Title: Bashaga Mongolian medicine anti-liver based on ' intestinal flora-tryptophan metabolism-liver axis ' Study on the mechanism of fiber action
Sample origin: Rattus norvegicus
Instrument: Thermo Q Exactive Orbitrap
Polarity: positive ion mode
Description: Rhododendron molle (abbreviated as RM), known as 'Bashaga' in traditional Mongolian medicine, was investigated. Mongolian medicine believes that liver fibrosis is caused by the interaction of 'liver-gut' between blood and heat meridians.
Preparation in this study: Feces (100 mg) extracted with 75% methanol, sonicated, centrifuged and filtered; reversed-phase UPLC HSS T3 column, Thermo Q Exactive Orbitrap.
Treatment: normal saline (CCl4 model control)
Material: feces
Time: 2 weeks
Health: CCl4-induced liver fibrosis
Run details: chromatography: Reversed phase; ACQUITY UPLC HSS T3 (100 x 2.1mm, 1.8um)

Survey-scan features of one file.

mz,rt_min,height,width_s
517.371,12.64,3.2e5,26
777.575,12.64,3.1e5,11
862.683,12.64,3.1e5,17
257.226,12.64,2.4e5,17
187.127,12.67,3.4e5,34
345.910,12.67,3.2e5,30
708.511,12.71,3.5e5,17
411.362,12.71,3.2e5,13
336.326,12.71,2.4e5,13
407.367,12.75,8.2e5,6
367.336,12.75,7.1e5,11
401.342,12.75,5.5e5,19
408.371,12.75,4.2e5,13
645.413,12.75,2.9e5,11
545.323,12.75,2.0e5,15
635.287,12.75,1.6e5,13
568.427,12.78,3.4e5,11
435.324,12.82,3.9e5,9
639.517,12.85,2.3e5,9
410.313,12.85,1.9e5,13
776.232,12.89,3.8e5,9
856.611,12.92,4.4e5,24
